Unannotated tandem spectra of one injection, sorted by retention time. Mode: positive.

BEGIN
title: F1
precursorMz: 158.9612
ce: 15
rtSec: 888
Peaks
ion 131.049: 100
END

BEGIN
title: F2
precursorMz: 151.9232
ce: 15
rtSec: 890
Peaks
ion 110.929: 71 | ion 113.964: 91 | ion 118.904: 66 | ion 126.057: 58 | ion 130.166: 44
ion 130.946: 69 | ion 133.831: 100
END

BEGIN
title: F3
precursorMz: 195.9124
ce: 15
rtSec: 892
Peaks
ion 105.083: 66 | ion 106.890: 62 | ion 117.937: 54 | ion 132.150: 43 | ion 140.958: 57
ion 144.978: 49 | ion 145.820: 100 | ion 148.924: 71 | ion 151.076: 60 | ion 156.975: 86
ion 159.996: 51 | ion 170.035: 43 | ion 184.850: 51 | ion 184.868: 57 | ion 187.915: 69
END

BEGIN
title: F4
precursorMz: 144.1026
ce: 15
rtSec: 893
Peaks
ion 105.872: 55 | ion 144.102: 100 | ion 144.106: 41
END

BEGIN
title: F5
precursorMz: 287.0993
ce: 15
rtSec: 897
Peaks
ion 112.121: 100 | ion 129.902: 63 | ion 129.931: 46 | ion 132.052: 83 | ion 151.193: 78
ion 158.146: 44 | ion 163.899: 71 | ion 172.091: 51 | ion 177.980: 90 | ion 180.026: 63
ion 181.917: 68 | ion 185.865: 46 | ion 211.871: 73 | ion 227.016: 51 | ion 238.767: 61
ion 249.057: 59 | ion 262.779: 85 | ion 270.703: 93
END

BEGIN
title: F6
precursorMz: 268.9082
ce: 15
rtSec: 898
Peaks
ion 129.969: 43 | ion 132.903: 77 | ion 144.984: 82 | ion 152.921: 43 | ion 153.911: 41
ion 156.891: 91 | ion 177.884: 32 | ion 195.079: 36 | ion 210.885: 39 | ion 218.079: 84
ion 220.775: 59 | ion 237.293: 100
END

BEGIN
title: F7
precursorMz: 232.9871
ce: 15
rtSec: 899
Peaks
ion 119.879: 48 | ion 132.905: 98 | ion 136.931: 34 | ion 149.905: 23 | ion 150.917: 100
ion 151.865: 50 | ion 151.925: 33 | ion 183.843: 25 | ion 187.835: 36 | ion 220.787: 27
END

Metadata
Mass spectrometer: Waters SYNAPT G2-S
